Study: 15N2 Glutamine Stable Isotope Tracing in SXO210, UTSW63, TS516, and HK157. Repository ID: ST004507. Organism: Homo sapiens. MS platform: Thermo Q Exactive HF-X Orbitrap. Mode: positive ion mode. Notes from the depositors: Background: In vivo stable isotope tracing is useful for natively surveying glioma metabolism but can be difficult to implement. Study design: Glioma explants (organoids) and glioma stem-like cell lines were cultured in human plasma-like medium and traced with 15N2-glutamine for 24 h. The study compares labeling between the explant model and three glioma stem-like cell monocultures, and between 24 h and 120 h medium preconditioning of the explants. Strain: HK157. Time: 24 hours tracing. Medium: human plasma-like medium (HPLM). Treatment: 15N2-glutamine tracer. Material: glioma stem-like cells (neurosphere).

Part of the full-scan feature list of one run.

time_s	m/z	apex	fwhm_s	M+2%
770	315.078	8.7e4	18	-
770	425.977	5.1e4	13	-
770	100.039	3.9e4	11	-
770	597.946	3.8e4	12	-
770	276.195	2.2e4	18	-
771	382.013	2.1e5	9	-
771	136.061	1.6e5	9	-
771	194.044	1.4e5	8	-
771	345.054	1.1e5	11	-
771	388.021	1.1e5	9	-
771	403.994	9.1e4	9	-
771	122.057	6.7e4	28	-
771	122.078	6.2e4	15	-
771	581.972	4.7e4	9	-
771	485.986	4.7e4	9	-
771	406.054	3.9e4	9	-
771	479.977	3.9e4	11	-
771	501.958	3.1e4	12	-
771	120.023	2.4e4	15	-
772	304.065	1.6e5	9	-
772	111.091	6.9e4	55	-
772	276.070	6.5e4	11	-
772	258.060	5.9e4	11	-
772	361.028	5.8e4	9	-
772	232.060	4.8e4	22	-
772	85.084	4.6e4	20	-
772	371.117	3.4e4	12	-
772	397.986	3.2e4	7	-
772	419.969	3.2e4	9	-
772	124.085	3.1e4	65	-
772	410.003	3.1e4	11	-
772	120.065	3.0e4	18	-
772	150.026	2.4e4	9	-
772	447.958	2.3e4	9	-
772	372.070	2.3e4	28	-
772	240.049	2.2e4	7	-
772	317.004	2.2e4	28	-
773	248.034	8.7e4	21	-
773	129.102	5.7e4	14	-
773	270.953	5.5e4	20	-
773	388.991	3.9e4	16	-
773	367.036	2.5e4	8	-
773	239.138	2.2e4	16	-
774	254.979	9.0e4	40	-
774	191.076	7.0e4	18	-
774	207.050	2.9e4	23	-
774	110.060	2.8e4	33	-
774	319.931	2.1e4	8	-
776	300.859	2.6e4	82	-
777	250.024	1.6e5	26	-
777	83.061	3.6e4	13	-
777	160.096	3.0e4	105	-
777	353.933	2.2e4	14	-
778	126.970	2.1e5	33	-
778	140.985	2.0e5	30	-
778	172.975	7.6e4	22	-
778	385.027	4.4e4	19	-
778	292.935	3.3e4	18	-
778	228.195	3.1e4	49	-
778	336.943	3.1e4	15	-
778	137.070	3.0e4	34	-
778	194.997	3.0e4	40	-
778	293.097	2.7e4	36	-
778	84.064	2.4e4	30	-
778	327.078	2.1e4	16	-
779	281.050	3.4e4	15	-
779	148.060	3.1e4	15	-
779	200.967	2.8e4	18	-
779	156.990	2.1e4	16	-
780	131.089	5.2e4	19	-
781	419.313	3.9e4	25	-
781	494.848	3.7e4	11	-
781	169.094	3.1e4	13	-
781	153.981	3.1e4	11	-
781	232.997	3.0e4	19	-
781	215.027	2.6e4	15	-
781	466.140	2.4e4	6	-
783	167.996	5.3e4	33	-
784	363.045	4.6e4	19	-
784	158.921	3.8e4	8	-
784	223.081	3.6e4	39	-
784	72.044	3.3e4	26	-
784	502.996	2.9e4	20	-
784	82.026	2.8e4	30	-
784	337.940	2.7e4	25	-
784	810.738	2.6e4	14	-
784	337.933	2.5e4	13	-
784	188.907	2.3e4	16	-
784	224.908	2.2e4	19	-
784	584.353	2.1e4	7	-
785	253.043	7.7e4	109	-
785	276.961	6.3e4	36	-
785	139.061	3.5e4	29	-
785	299.942	3.5e4	62	-
785	151.096	2.6e4	21	-
785	826.712	2.1e4	19	-
785	223.000	2.1e4	12	-
786	405.198	6.8e4	11	-
786	90.074	5.1e4	25	-
786	141.065	2.9e4	46	-
786	454.856	2.5e4	14	-
786	448.834	2.5e4	7	-
786	480.851	2.1e4	18	-
787	266.865	4.5e4	32	-
787	296.102	2.9e4	36	-
787	107.085	2.4e4	20	-
788	252.048	3.4e4	33	-
788	158.081	3.0e4	20	-
790	383.216	2.7e4	37	-
791	136.061	1.7e5	39	-
791	132.084	3.5e4	18	-
791	299.923	3.1e4	19	-
791	263.027	2.4e4	14	-
792	144.065	5.4e4	35	-
792	418.891	3.5e4	14	-
792	352.936	3.2e4	23	-
792	263.081	2.3e4	11	-
792	178.035	2.2e4	20	-
792	786.781	2.1e4	12	-
793	130.061	4.2e4	20	-
793	150.026	3.8e4	23	-
793	214.983	3.6e4	86	-
793	159.112	3.5e4	39	-
794	170.128	3.3e5	89	-
794	494.847	3.5e4	11	-
794	186.039	3.0e4	16	-
794	378.873	3.0e4	15	-
796	219.026	3.7e4	57	-
796	395.943	2.8e4	13	-
797	260.906	3.7e4	13	-
797	112.112	3.1e4	33	-
797	337.932	2.9e4	11	-
797	802.756	2.7e4	15	-
798	314.916	1.2e5	113	-
798	100.039	4.3e4	41	-
798	179.990	4.3e4	85	-
798	316.954	3.6e4	28	-
798	122.073	3.1e4	32	-
798	137.070	2.8e4	16	-
798	355.943	2.6e4	18	-
798	186.081	2.6e4	8	-
798	317.003	2.2e4	12	-
798	354.909	2.1e4	6	-
799	124.085	4.3e4	36	-
799	98.919	2.9e4	23	-
799	370.120	2.2e4	13	-
799	276.907	2.1e4	28	-
800	82.945	4.9e4	7	-
800	120.065	3.5e4	28	-
800	193.133	3.3e4	77	-
800	510.837	3.2e4	19	-
800	121.101	2.9e4	13	-
800	276.195	2.8e4	11	-
801	97.039	6.3e4	41	-
801	175.113	5.7e4	9	-
801	454.876	3.4e4	54	-
801	533.837	2.9e4	12	-
801	328.160	2.6e4	22	-
801	128.081	2.1e4	15	-
801	473.900	2.1e4	12	-
803	224.832	7.7e4	40	-
803	352.970	4.4e4	88	-
803	826.714	2.1e4	9	-
804	469.852	5.8e4	63	-
804	290.268	4.2e4	32	-
804	355.010	3.6e4	75	-
804	263.027	3.0e4	12	-
804	476.795	2.8e4	22	-
805	382.043	6.6e4	27	-
805	370.981	5.5e4	90	-
805	77.624	2.3e4	47	-
806	391.875	6.2e4	8	-
806	197.100	4.6e4	26	-
806	314.145	4.2e4	19	-
806	169.133	3.7e4	27	-
806	156.113	2.4e4	12	-
806	134.117	2.3e4	25	-
806	178.986	2.2e4	9	-
807	316.949	5.8e4	26	-
807	97.076	3.4e4	72	-
807	319.930	2.6e4	26	-
807	545.996	2.2e4	44	-
807	315.066	2.1e4	5	-
808	340.949	9.3e4	153	-
808	334.960	9.2e4	109	-
808	224.832	9.1e4	32	-
808	484.826	6.2e4	40	-
808	186.123	4.8e4	16	-
808	345.086	4.8e4	13	-
808	145.097	4.8e4	65	-
808	175.106	4.4e4	12	-
808	171.132	3.6e4	30	-
808	144.982	3.5e4	46	-
808	207.158	2.5e4	37	-
808	510.822	2.5e4	19	-
810	175.115	8.9e4	25	-
810	392.873	6.6e4	58	-
810	175.131	5.4e4	27	-
810	668.813	3.9e4	85	-
810	215.027	3.3e4	42	-
